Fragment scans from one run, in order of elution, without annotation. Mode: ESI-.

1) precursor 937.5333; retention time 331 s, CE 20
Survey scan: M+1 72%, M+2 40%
peaks = [(525.1615, 2), (526.1901, 6), (527.1979, 5), (528.1956, 1), (539.2015, 2), (540.1997, 7), (541.2142, 21), (542.2180, 9), (543.2173, 5), (554.2263, 3), (597.2356, 2), (612.2197, 6), (613.2408, 2), (614.2250, 2), (891.5493, 3), (892.5226, 8), (893.5410, 2), (937.5386, 100)]

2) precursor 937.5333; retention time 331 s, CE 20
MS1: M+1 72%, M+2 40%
peaks = [(526.1671, 5), (526.1959, 10), (527.1800, 14), (528.1921, 2), (537.2209, 2), (539.1884, 3), (540.2034, 5), (541.2091, 25), (542.2122, 16), (543.2007, 1), (612.2294, 7), (613.2324, 5), (614.2462, 3), (891.5331, 7), (892.5295, 8), (893.5307, 5), (903.8405, 2), (937.5353, 100)]

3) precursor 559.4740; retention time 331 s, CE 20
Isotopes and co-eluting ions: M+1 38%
peaks = [(125.0254, 100), (126.0264, 20), (449.4684, 8), (450.4767, 6), (458.4578, 5), (476.4699, 8), (515.5010, 34), (516.4843, 18), (517.4709, 8), (559.4814, 59)]

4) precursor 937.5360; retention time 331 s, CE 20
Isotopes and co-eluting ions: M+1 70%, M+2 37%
peaks = [(526.1688, 3), (526.1966, 11), (527.1862, 7), (528.1926, 4), (540.2012, 7), (541.2108, 37), (542.2126, 14), (543.2168, 5), (612.2339, 5), (613.2405, 6), (614.2324, 6), (891.5280, 6), (891.5687, 2), (892.5275, 4), (893.5411, 3), (937.5348, 100)]

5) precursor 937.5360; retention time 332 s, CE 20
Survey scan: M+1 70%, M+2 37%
peaks = [(290.2887, 2), (526.1894, 15), (527.1857, 6), (528.1894, 2), (537.2077, 2), (540.2051, 9), (541.2109, 25), (542.2122, 12), (543.2202, 4), (546.1467, 2), (555.2241, 2), (612.2277, 6), (613.2296, 7), (614.2291, 3), (891.5328, 5), (892.5314, 6), (893.5329, 4), (937.5353, 100)]

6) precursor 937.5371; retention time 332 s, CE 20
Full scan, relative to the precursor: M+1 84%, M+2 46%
peaks = [(467.1654, 1), (483.1952, 2), (526.1855, 17), (527.1898, 6), (528.1912, 3), (537.2125, 2), (540.2034, 7), (541.2115, 34), (542.2145, 19), (543.2119, 5), (612.2112, 6), (613.2297, 5), (614.2460, 2), (891.5239, 9), (892.5335, 6), (893.5317, 4), (937.5350, 100)]

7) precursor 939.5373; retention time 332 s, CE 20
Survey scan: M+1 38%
peaks = [(526.1772, 5), (526.2012, 9), (527.1886, 14), (528.1932, 6), (538.1774, 5), (540.2033, 8), (541.2081, 23), (542.2135, 21), (543.2133, 19), (544.2102, 4), (612.2293, 5), (613.2336, 11), (614.2323, 7), (892.5359, 10), (893.5704, 4), (894.5400, 4), (937.5374, 45), (939.5405, 100)]

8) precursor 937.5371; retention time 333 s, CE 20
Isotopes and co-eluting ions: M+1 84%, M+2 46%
peaks = [(526.1876, 15), (527.1943, 5), (528.1821, 2), (537.2156, 2), (539.1917, 1), (540.2050, 6), (541.2145, 23), (542.2158, 10), (543.2197, 5), (612.2195, 4), (613.2365, 5), (614.2317, 2), (891.5342, 7), (892.4826, 2), (892.5361, 5), (893.5357, 2), (937.5374, 100)]

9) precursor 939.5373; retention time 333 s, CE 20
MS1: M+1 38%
peaks = [(526.1938, 19), (527.1891, 15), (528.1946, 15), (540.1996, 11), (541.2101, 33), (542.2094, 29), (542.6865, 4), (543.2086, 15), (544.2225, 4), (612.2155, 8), (613.2294, 4), (614.2368, 3), (615.2332, 4), (891.5316, 7), (892.5322, 9), (893.5157, 9), (937.5334, 66), (939.5391, 100)]

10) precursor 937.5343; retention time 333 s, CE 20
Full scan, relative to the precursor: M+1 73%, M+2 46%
peaks = [(526.1876, 9), (527.1922, 6), (528.1852, 2), (540.2068, 5), (541.2116, 32), (542.2094, 15), (543.2093, 3), (612.2221, 5), (613.2363, 5), (614.2341, 4), (891.5199, 8), (892.5280, 6), (893.5273, 3), (937.5328, 100)]

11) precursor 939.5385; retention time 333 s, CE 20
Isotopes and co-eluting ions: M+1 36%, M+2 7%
peaks = [(526.1917, 14), (527.1951, 13), (528.1871, 7), (540.2057, 6), (541.2098, 23), (542.2138, 41), (543.2003, 24), (544.2092, 5), (612.2220, 6), (613.2427, 5), (614.2197, 6), (615.2283, 4), (891.5389, 4), (892.5352, 7), (893.5352, 7), (894.5519, 5), (937.5358, 56), (939.5400, 100)]

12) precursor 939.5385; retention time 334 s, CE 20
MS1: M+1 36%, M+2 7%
peaks = [(526.1946, 14), (527.1904, 11), (528.1881, 9), (538.2198, 2), (540.2032, 7), (541.2063, 27), (542.2120, 32), (543.2072, 13), (544.1910, 2), (612.2148, 5), (613.2210, 4), (613.2528, 4), (615.2349, 3), (891.5160, 3), (892.5322, 12), (893.5527, 5), (937.5262, 42), (939.5375, 100)]

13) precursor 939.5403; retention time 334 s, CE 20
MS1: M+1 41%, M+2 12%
peaks = [(526.1879, 16), (527.1852, 11), (528.1778, 7), (539.2147, 4), (540.2084, 8), (541.2109, 33), (542.2122, 33), (543.2104, 19), (544.2128, 7), (612.2191, 3), (613.2422, 6), (614.2337, 7), (891.5198, 4), (892.5263, 10), (893.5464, 8), (894.5162, 3), (937.5377, 44), (939.5423, 100)]

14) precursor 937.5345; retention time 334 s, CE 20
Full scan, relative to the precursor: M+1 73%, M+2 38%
peaks = [(526.1866, 18), (527.1710, 3), (527.1929, 7), (528.1806, 3), (540.1961, 7), (541.2095, 30), (542.2121, 14), (543.2072, 5), (553.4535, 2), (596.2214, 1), (612.2249, 5), (613.2336, 6), (614.2468, 3), (891.5205, 5), (892.5368, 5), (893.5046, 2), (893.5551, 3), (937.5359, 100)]

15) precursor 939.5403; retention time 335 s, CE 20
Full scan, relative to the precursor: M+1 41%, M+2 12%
peaks = [(526.1722, 5), (526.1997, 9), (527.1899, 9), (528.2001, 4), (540.2057, 3), (541.2073, 25), (542.2170, 24), (543.2159, 14), (544.2045, 5), (612.2141, 8), (613.2361, 5), (614.2222, 4), (614.2528, 2), (892.5475, 5), (893.5172, 5), (894.5299, 4), (937.5372, 39), (939.5419, 100)]

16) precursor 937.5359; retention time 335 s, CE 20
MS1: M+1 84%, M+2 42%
peaks = [(483.2036, 2), (526.1876, 15), (527.1852, 6), (528.1885, 3), (538.2097, 2), (540.2039, 8), (541.2113, 29), (541.2842, 2), (542.2060, 13), (543.2131, 7), (545.6936, 2), (612.2291, 4), (613.2320, 6), (891.5353, 6), (892.5305, 4), (893.5298, 3), (937.5366, 100)]

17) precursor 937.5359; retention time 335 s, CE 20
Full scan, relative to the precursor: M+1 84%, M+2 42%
peaks = [(526.1884, 16), (527.1853, 5), (527.2241, 3), (528.1807, 3), (537.0723, 1), (537.2234, 2), (539.2053, 2), (540.2085, 6), (541.2103, 27), (542.2095, 16), (543.2089, 4), (612.2198, 6), (613.2217, 8), (614.2260, 1), (891.5248, 9), (892.5258, 8), (893.5492, 2), (937.5345, 100)]

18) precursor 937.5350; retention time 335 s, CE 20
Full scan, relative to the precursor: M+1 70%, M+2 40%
peaks = [(526.1882, 14), (527.1857, 4), (539.1871, 2), (540.1986, 5), (540.2250, 2), (541.2101, 39), (542.2155, 16), (543.2115, 6), (612.2219, 5), (613.2303, 3), (614.2344, 5), (891.5257, 10), (892.5281, 3), (893.5286, 2), (937.5358, 100)]

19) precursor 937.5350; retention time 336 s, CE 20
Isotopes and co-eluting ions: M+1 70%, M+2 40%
peaks = [(526.1917, 7), (527.1899, 8), (528.1770, 2), (537.4168, 1), (538.1983, 3), (540.2022, 5), (541.2073, 20), (542.2131, 11), (543.2145, 3), (544.2030, 2), (612.2116, 3), (612.2642, 1), (613.2255, 4), (614.2443, 1), (891.5410, 6), (892.5220, 5), (893.5374, 2), (937.5330, 100)]

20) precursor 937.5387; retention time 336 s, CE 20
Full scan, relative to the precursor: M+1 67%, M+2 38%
peaks = [(450.8175, 2), (526.1815, 16), (527.1945, 9), (536.2126, 2), (537.2296, 2), (540.2122, 4), (541.2117, 30), (542.2161, 24), (542.3619, 3), (542.7868, 2), (543.1951, 4), (612.2344, 4), (613.2197, 4), (614.2492, 2), (891.5100, 14), (892.5302, 2), (893.5300, 7), (937.5353, 100)]

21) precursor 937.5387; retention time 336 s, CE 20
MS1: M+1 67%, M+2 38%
peaks = [(526.1890, 14), (526.3853, 1), (527.1888, 6), (537.2227, 3), (539.2109, 2), (540.2050, 5), (541.2087, 25), (542.2126, 9), (543.2180, 1), (556.2028, 1), (612.2286, 3), (613.2347, 5), (614.2330, 2), (891.5117, 8), (892.5212, 3), (892.5750, 2), (893.5470, 1), (937.5353, 100)]

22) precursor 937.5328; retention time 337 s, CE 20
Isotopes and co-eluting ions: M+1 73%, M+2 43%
peaks = [(509.1499, 2), (526.1860, 15), (527.1872, 8), (528.1672, 1), (528.2058, 2), (541.2121, 26), (542.2134, 23), (543.2028, 5), (580.2094, 2), (597.2202, 2), (612.2361, 2), (613.2368, 3), (614.2493, 5), (891.5341, 7), (892.5416, 3), (893.5501, 6), (894.5307, 2), (937.5322, 100)]

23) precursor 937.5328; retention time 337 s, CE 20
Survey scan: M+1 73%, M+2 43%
peaks = [(526.1815, 14), (527.1935, 2), (540.2223, 3), (541.2141, 20), (542.2117, 8), (543.2100, 3), (554.2043, 1), (595.2352, 1), (612.2321, 1), (613.2314, 1), (614.2269, 3), (615.2562, 1), (850.5312, 2), (891.5021, 4), (891.5600, 1), (892.5602, 1), (893.5331, 2), (937.5390, 100)]

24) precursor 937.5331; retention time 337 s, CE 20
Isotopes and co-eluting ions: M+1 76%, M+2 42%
peaks = [(526.1832, 7), (528.1856, 3), (539.1953, 3), (540.1956, 8), (541.2169, 49), (542.2177, 18), (543.2070, 9), (544.1923, 5), (612.2282, 3), (613.2403, 6), (614.2182, 5), (891.5300, 9), (892.5192, 6), (893.5308, 3), (937.5382, 100)]

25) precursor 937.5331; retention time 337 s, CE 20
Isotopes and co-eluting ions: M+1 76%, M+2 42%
peaks = [(468.1840, 2), (483.2143, 2), (526.1836, 6), (527.1866, 6), (528.1943, 2), (537.4658, 2), (540.2191, 2), (541.2096, 26), (541.8715, 2), (542.2157, 19), (543.1938, 2), (580.1807, 2), (596.1974, 2), (614.2131, 2), (891.5299, 3), (892.5202, 3), (932.4174, 2), (937.5361, 100)]

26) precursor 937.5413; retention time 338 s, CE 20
peaks = [(483.2279, 3), (526.1556, 5), (526.1935, 19), (527.1926, 4), (528.1849, 5), (540.1834, 5), (540.2116, 17), (541.2125, 63), (541.2830, 3), (542.2145, 27), (543.1592, 4), (543.2164, 6), (612.2431, 3), (613.2435, 4), (614.2126, 4), (891.5206, 7), (892.5255, 10), (937.5300, 100)]

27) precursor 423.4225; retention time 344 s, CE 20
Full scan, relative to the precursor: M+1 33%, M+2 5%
peaks = [(108.1417, 3), (211.8398, 2), (354.4225, 7), (354.7993, 3), (423.4236, 100)]

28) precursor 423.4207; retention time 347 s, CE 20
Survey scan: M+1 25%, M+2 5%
peaks = [(166.8718, 3), (423.4155, 100)]

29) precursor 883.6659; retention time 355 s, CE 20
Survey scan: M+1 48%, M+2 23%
peaks = [(138.0498, 37), (209.1006, 34), (218.0755, 100), (226.8906, 46), (277.2052, 37), (279.2415, 34), (382.3721, 52), (544.2150, 28), (826.6732, 30), (875.6771, 75), (883.6732, 79)]

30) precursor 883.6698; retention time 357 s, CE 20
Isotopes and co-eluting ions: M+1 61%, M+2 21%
peaks = [(279.2068, 18), (296.9215, 22), (323.0917, 10), (381.3763, 24), (826.6311, 15), (883.6735, 100)]

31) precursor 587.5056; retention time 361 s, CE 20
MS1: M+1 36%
peaks = [(125.0229, 100), (126.0246, 5), (477.5089, 13), (501.5109, 8), (543.5190, 15), (543.5534, 5), (544.5295, 17), (545.5483, 4), (587.5089, 57)]

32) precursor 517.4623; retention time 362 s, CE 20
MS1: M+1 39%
peaks = [(473.4737, 100), (474.4772, 42), (475.4562, 28), (476.4533, 7), (517.4631, 29)]

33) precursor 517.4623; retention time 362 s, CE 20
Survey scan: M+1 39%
peaks = [(473.4696, 100), (474.4765, 41), (475.4574, 28), (476.4540, 9), (517.4632, 32)]

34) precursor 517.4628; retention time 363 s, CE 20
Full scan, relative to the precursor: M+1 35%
peaks = [(473.4734, 100), (474.4803, 42), (475.4636, 22), (476.4654, 12), (517.4642, 36)]

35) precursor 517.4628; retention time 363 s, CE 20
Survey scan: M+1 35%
peaks = [(473.4726, 100), (474.4779, 40), (475.4569, 32), (476.4646, 8), (517.4656, 35)]

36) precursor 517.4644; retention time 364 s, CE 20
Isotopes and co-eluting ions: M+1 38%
peaks = [(473.4738, 100), (474.4796, 49), (475.4554, 30), (476.4572, 5), (517.4659, 38)]

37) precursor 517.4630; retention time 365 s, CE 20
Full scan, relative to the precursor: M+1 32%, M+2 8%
peaks = [(473.4732, 100), (474.4730, 44), (475.4454, 16), (475.4692, 9), (476.4542, 7), (517.4619, 41)]

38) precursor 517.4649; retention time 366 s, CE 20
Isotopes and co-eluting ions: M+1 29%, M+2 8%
peaks = [(473.4785, 100), (474.4763, 43), (475.4554, 44), (476.4504, 18), (517.4662, 37)]

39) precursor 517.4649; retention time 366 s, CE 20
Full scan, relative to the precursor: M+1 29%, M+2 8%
peaks = [(473.4761, 100), (474.4781, 40), (475.4561, 26), (476.4572, 10), (517.4641, 38)]

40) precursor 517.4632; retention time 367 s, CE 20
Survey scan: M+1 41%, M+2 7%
peaks = [(473.4740, 100), (474.4821, 40), (474.7101, 7), (475.4572, 28), (476.4585, 16), (517.4694, 27)]

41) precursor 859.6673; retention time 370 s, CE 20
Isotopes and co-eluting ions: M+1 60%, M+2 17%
peaks = [(505.4444, 25), (859.6679, 100)]

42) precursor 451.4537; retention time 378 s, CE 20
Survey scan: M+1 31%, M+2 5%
peaks = [(101.7854, 2), (451.4500, 100)]

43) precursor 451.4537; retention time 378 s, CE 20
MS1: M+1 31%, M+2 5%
peaks = [(451.4468, 100), (451.6907, 2)]

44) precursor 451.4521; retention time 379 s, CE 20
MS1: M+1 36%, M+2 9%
peaks = [(100.1354, 2), (245.1866, 2), (393.3285, 2), (433.4514, 4), (451.4569, 100)]

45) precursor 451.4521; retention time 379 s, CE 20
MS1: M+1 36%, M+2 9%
peaks = [(132.0328, 2), (392.4103, 2), (444.4263, 2), (451.4560, 100)]

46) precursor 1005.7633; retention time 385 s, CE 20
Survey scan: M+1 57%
peaks = [(255.2334, 43), (256.2418, 2), (269.2476, 2), (279.2318, 5), (280.2260, 3), (360.8326, 2), (743.5485, 2), (749.5280, 8), (768.5571, 2), (1005.7563, 100)]

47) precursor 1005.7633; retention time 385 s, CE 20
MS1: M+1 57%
peaks = [(205.0747, 4), (255.2298, 64), (256.2436, 8), (279.2229, 3), (279.2431, 10), (280.2397, 4), (749.5338, 6), (750.5334, 3), (1005.7595, 100)]

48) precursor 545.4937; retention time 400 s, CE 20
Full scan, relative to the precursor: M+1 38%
peaks = [(501.5030, 100), (502.4983, 41), (503.4915, 17), (504.4699, 14), (545.4951, 19)]

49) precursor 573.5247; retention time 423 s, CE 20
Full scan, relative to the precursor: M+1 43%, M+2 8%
peaks = [(489.5153, 5), (529.5395, 100), (530.5441, 73), (531.5312, 24), (532.5244, 5), (573.5288, 71)]

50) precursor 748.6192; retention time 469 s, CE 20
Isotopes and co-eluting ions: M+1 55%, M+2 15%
peaks = [(149.0567, 7), (149.0659, 6), (188.0740, 3), (188.0934, 6), (189.0910, 2), (202.0989, 11), (202.1133, 2), (203.1102, 3), (256.1415, 3), (271.1676, 3), (284.1727, 1), (339.2311, 4), (433.8379, 2), (544.4407, 2), (545.4125, 2), (546.4406, 2), (570.2427, 1), (748.6141, 100)]

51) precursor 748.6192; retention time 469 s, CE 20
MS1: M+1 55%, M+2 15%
peaks = [(149.0573, 18), (150.0690, 3), (188.0782, 11), (189.0910, 3), (202.1032, 4), (256.1397, 3), (257.1403, 1), (271.1985, 1), (272.1750, 3), (370.8678, 1), (407.2891, 1), (475.3544, 1), (476.3650, 1), (515.3336, 1), (611.4763, 3), (613.5007, 1), (737.3592, 2), (748.6219, 100)]

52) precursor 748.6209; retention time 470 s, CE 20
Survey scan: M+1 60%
peaks = [(108.0913, 2), (137.0082, 5), (149.0581, 14), (188.0815, 9), (188.0986, 3), (189.0871, 1), (202.0991, 11), (203.1108, 2), (256.1454, 6), (256.1632, 6), (271.1785, 4), (272.1909, 2), (285.1930, 2), (395.2827, 2), (461.3456, 2), (476.3783, 1), (612.4982, 2), (748.6186, 100)]

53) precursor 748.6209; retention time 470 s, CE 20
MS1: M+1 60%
peaks = [(122.0403, 1), (136.0513, 1), (149.0571, 13), (150.0609, 1), (174.0706, 6), (188.0916, 4), (202.0985, 3), (203.0935, 2), (256.1582, 3), (271.1708, 1), (324.2006, 1), (392.3222, 3), (407.3015, 2), (413.1833, 1), (475.3543, 3), (509.2854, 1), (613.4619, 2), (748.6191, 100)]

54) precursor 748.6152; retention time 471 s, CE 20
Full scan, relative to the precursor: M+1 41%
peaks = [(136.0524, 2), (149.0593, 12), (187.0694, 1), (188.0871, 14), (202.1058, 1), (203.1071, 4), (204.1191, 2), (256.1451, 3), (256.1786, 1), (257.1643, 2), (271.1704, 7), (316.3516, 1), (340.2411, 3), (407.2786, 2), (472.1602, 3), (475.3506, 2), (543.4188, 5), (748.6181, 100)]

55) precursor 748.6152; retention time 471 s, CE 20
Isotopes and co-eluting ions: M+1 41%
peaks = [(149.0583, 19), (161.0559, 1), (188.0914, 8), (189.1069, 3), (202.0912, 3), (204.1101, 3), (256.1468, 5), (257.1420, 3), (283.1703, 3), (355.2734, 2), (394.3583, 2), (408.2982, 2), (460.3434, 2), (543.4235, 3), (549.1088, 2), (579.4166, 2), (664.5205, 1), (748.6148, 100)]

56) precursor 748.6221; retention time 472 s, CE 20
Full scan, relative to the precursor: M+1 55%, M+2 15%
peaks = [(122.1493, 2), (136.0457, 3), (149.0614, 12), (150.0612, 3), (176.8501, 3), (188.0821, 2), (188.0925, 3), (189.0871, 6), (203.1059, 4), (256.1367, 3), (256.1501, 5), (324.2125, 2), (339.2274, 3), (392.2775, 3), (405.2906, 2), (498.9685, 2), (544.4155, 3), (748.6210, 100)]

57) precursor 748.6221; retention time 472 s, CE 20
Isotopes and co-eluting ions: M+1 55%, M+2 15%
peaks = [(149.0610, 8), (152.9996, 2), (175.0759, 1), (187.2195, 4), (188.0885, 6), (189.0839, 2), (189.1011, 3), (203.1023, 6), (204.1023, 3), (256.1490, 6), (271.1660, 5), (324.2110, 2), (324.2315, 2), (339.2318, 4), (394.2842, 2), (543.4247, 3), (598.4671, 2), (748.6237, 100)]

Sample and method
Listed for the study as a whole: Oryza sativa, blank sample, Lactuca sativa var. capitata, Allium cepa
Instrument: Waters Xevo G2 Q-Tof
Sample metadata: growth med: soil (promix and vermiculite); cultivar: Ooura futogobou; tissue: leaf, stem
Data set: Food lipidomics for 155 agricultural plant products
